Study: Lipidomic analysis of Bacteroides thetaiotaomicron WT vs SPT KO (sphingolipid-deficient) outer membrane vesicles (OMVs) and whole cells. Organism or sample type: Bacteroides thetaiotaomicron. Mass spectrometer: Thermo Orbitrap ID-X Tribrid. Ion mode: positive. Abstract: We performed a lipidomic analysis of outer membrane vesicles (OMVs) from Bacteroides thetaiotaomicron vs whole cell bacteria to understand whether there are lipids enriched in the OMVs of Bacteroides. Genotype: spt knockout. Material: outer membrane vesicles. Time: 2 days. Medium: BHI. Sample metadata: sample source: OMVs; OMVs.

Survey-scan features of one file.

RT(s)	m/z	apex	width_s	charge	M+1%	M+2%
184	302.269	1.7e5	5	1	22	-
184	345.188	5.4e4	9	1	26	-
185	820.457	1.7e5	2	1	42	10
185	390.203	4.8e4	3	-	-	-
185	239.070	4.7e4	6	-	-	-
185	269.126	3.0e5	3	1	14	-
185	247.144	2.3e5	3	1	14	-
185	539.261	5.7e4	2	1	31	-
186	778.418	6.9e4	4	2	72	-
187	658.324	1.5e5	3	2	70	-
187	554.319	4.9e4	5	1	37	-
187	384.259	8.8e4	6	1	21	-
187	367.233	8.2e4	5	-	-	-
187	353.145	5.0e4	2	1	22	-
188	270.243	1.4e5	2	-	-	-
188	613.335	7.3e4	3	2	61	-
188	331.209	6.1e4	6	1	19	-
188	304.248	5.8e4	6	1	17	-
188	873.969	5.3e4	4	1	52	-
189	243.120	2.9e5	2	1	9	-
189	679.379	1.5e5	3	1	31	10
189	739.856	7.3e4	2	2	115	-
189	487.255	1.5e5	3	1	30	-
189	336.275	6.7e4	2	-	-	-
189	239.070	5.0e4	4	-	-	-
190	356.137	9.4e4	2	1	21	-
190	254.173	2.0e5	7	1	13	-
190	224.128	1.6e5	45	-	-	-
190	257.136	7.3e4	2	-	-	-
190	222.146	5.8e4	10	-	-	-
190	456.281	5.1e4	6	1	24	-
190	362.290	4.7e4	3	-	-	-
191	332.280	9.1e4	3	1	25	-
191	412.254	5.9e4	4	-	-	-
191	236.168	5.6e4	14	-	-	-
192	303.120	9.5e4	3	-	-	-
192	625.315	1.5e5	2	2	56	-
192	500.307	6.1e4	3	1	34	-
193	828.927	2.3e5	4	2	91	-
193	584.308	6.2e4	3	1	34	-
193	455.189	2.5e5	2	1	21	-
193	491.260	8.0e4	2	1	21	-
193	360.192	6.3e4	2	-	-	-
193	725.420	5.3e4	2	1	33	-
193	420.259	4.8e4	3	-	-	-
193	544.333	4.7e4	3	-	-	-
194	388.235	1.3e5	2	1	23	-
194	375.192	8.7e4	2	-	-	-
194	410.216	5.2e4	2	-	-	-
194	254.223	9.0e4	8	-	-	-
194	699.364	6.7e4	4	2	77	-
195	609.361	3.2e5	2	1	35	7
195	442.301	1.7e5	2	1	21	-
195	588.359	5.0e4	3	-	-	-
195	466.228	2.0e5	2	1	22	-
195	562.821	1.8e5	2	2	68	-
195	449.202	9.6e4	2	1	27	-
195	471.184	8.7e4	2	1	22	-
195	470.296	8.0e4	2	-	-	-
195	410.275	4.8e4	3	-	-	-
195	561.285	1.1e5	3	2	61	-
195	464.285	9.2e4	2	1	27	-
196	255.076	5.7e4	2	-	-	-
196	236.168	5.2e4	6	-	-	-
196	809.774	5.0e4	2	3	123	-
196	514.322	1.5e5	2	1	22	-
197	284.258	2.3e5	3	1	16	-
197	316.285	2.1e5	3	1	19	-
197	454.301	1.6e5	3	1	23	-
197	266.173	1.3e5	5	-	-	-
197	577.809	9.2e4	3	2	94	-
197	508.312	1.3e5	2	1	26	-
197	257.136	5.9e4	2	-	-	-
197	261.160	3.0e5	2	1	15	-
197	558.349	1.6e5	2	1	28	-
197	249.196	6.0e4	4	-	-	-
198	236.072	5.4e4	8	-	-	-
198	602.375	2.1e5	2	1	26	-
198	416.229	4.8e4	2	-	-	-
199	498.300	1.7e5	2	2	60	-
199	552.338	1.2e5	2	1	31	-
199	995.593	5.1e4	2	1	77	-
199	646.401	1.3e5	4	1	34	-
199	509.291	4.8e4	3	2	58	-
199	596.364	1.2e5	3	1	29	-
200	398.275	2.6e5	6	1	19	-
200	381.249	1.9e5	6	1	22	-
200	690.427	1.1e5	2	1	35	-
200	764.898	5.1e4	4	2	69	-
200	399.178	2.9e5	3	1	30	-
200	1006.536	2.3e5	2	1	60	18
200	227.175	9.3e4	2	-	-	-
200	367.115	6.3e4	3	-	-	-
200	333.100	5.3e4	2	-	-	-
201	630.406	3.4e5	4	1	32	9
201	362.160	3.0e5	3	1	17	-
201	640.391	1.0e5	3	-	-	-
201	734.454	7.2e4	2	1	35	-
201	350.290	5.4e4	2	-	-	-
201	394.223	4.9e4	3	-	-	-
201	674.432	2.6e5	4	1	33	-
201	800.467	7.8e4	2	1	36	-
201	337.198	7.3e4	3	-	-	-
201	711.904	2.4e5	2	2	74	-
201	483.769	1.7e5	2	2	49	-
201	983.557	1.6e5	2	1	51	19
201	988.512	8.3e4	3	1	63	-
201	502.742	7.4e4	2	2	37	-
201	346.295	6.7e4	4	-	-	-
202	442.301	2.6e5	4	1	23	-
202	718.459	1.6e5	4	1	36	-
202	308.222	1.6e5	2	-	-	-
202	425.275	7.0e4	3	-	-	-
202	684.417	5.6e4	4	-	-	-
202	794.511	1.7e5	4	1	32	-
202	762.485	6.6e4	4	1	35	-
202	728.443	5.7e4	4	-	-	-
203	257.136	1.3e5	3	1	11	-
203	241.141	9.0e4	7	-	-	-
203	371.062	6.0e4	6	-	-	-
203	236.162	2.3e5	4	-	-	-
203	389.251	6.5e4	5	1	25	-
203	685.429	2.3e5	2	1	36	-
203	557.221	1.1e5	3	1	25	-
203	535.239	6.8e4	3	1	32	-
204	261.110	2.2e5	6	1	14	-
204	359.101	4.7e4	7	-	-	-
204	366.107	8.0e4	7	-	-	-
204	426.074	5.3e4	6	-	-	-
204	418.140	5.2e4	2	-	-	-
205	744.915	2.1e5	2	2	83	-
205	728.379	6.8e4	2	2	55	-
205	352.233	5.4e4	3	-	-	-
205	472.150	1.3e5	2	1	25	-
205	345.085	7.0e4	8	-	-	-
205	357.188	7.1e4	4	-	-	-
206	300.074	1.2e5	2	1	16	-
206	406.186	1.1e5	3	1	22	-
206	356.280	6.8e4	2	-	-	-
206	268.238	1.4e5	3	1	13	-
206	396.259	8.2e4	4	1	25	-
206	968.557	7.2e4	2	1	36	-
206	484.782	7.0e4	2	2	55	-
207	298.274	1.3e5	2	1	17	-
207	699.408	1.3e5	2	1	39	-
207	330.300	1.2e5	2	1	20	-
207	368.264	1.2e5	5	1	19	-
207	941.036	1.0e5	2	2	95	-
207	238.178	9.8e4	4	-	-	-
207	351.238	9.8e4	4	1	12	-
207	227.070	8.1e4	6	1	21	52
207	316.285	3.2e5	3	1	19	-
207	293.085	1.3e5	5	1	11	-
207	369.071	5.2e4	5	-	-	-
207	588.396	6.0e4	3	1	27	-
207	632.422	5.8e4	3	1	29	-
207	752.943	5.7e4	3	2	84	-
208	280.188	1.3e5	3	1	20	-
208	473.272	1.2e5	4	1	22	-
208	227.212	9.6e4	4	1	17	-
208	676.448	5.0e4	4	1	41	-
209	373.186	2.4e5	4	1	16	-
209	328.285	1.0e5	4	-	-	-
209	390.212	8.8e4	4	1	22	-
209	809.965	5.3e4	4	2	92	-
209	249.055	4.9e4	3	-	-	-
209	258.243	4.9e4	4	-	-	-
209	360.311	2.0e5	3	1	23	-
209	583.827	1.1e5	2	2	62	-
209	307.096	6.9e4	3	-	-	-
209	255.157	4.9e4	3	-	-	-
210	679.328	5.4e4	2	1	30	-
210	456.317	2.4e5	4	1	23	-
210	643.257	2.3e5	2	1	28	-
210	566.281	1.4e5	2	1	34	-
210	528.338	4.8e4	4	-	-	-
211	439.290	4.9e4	4	-	-	-
211	836.975	5.4e4	2	2	129	-
211	292.227	6.4e4	2	-	-	-
211	358.228	5.4e4	2	-	-	-
211	845.990	5.0e4	2	-	-	-
212	501.267	1.8e5	5	1	31	-
212	244.191	1.8e5	2	-	-	-
212	241.180	5.7e4	3	-	-	-
213	258.206	1.5e5	3	-	-	-
213	240.196	1.1e5	2	-	-	-
213	208.170	9.8e4	2	-	-	-
213	314.117	6.4e4	2	-	-	-
213	334.201	1.8e5	2	1	25	-
213	273.206	7.5e4	3	-	-	-
213	544.369	6.3e4	2	-	-	-
213	211.169	2.6e5	3	1	19	-
213	425.311	2.2e5	3	1	32	-
213	588.395	8.5e4	3	-	-	-
213	229.180	7.1e4	3	-	-	-
213	387.274	5.6e4	3	-	-	-
213	891.947	5.6e4	2	2	84	-
213	440.894	5.5e4	3	-	-	-
213	434.928	5.1e4	3	-	-	-
213	386.327	5.0e4	4	-	-	-
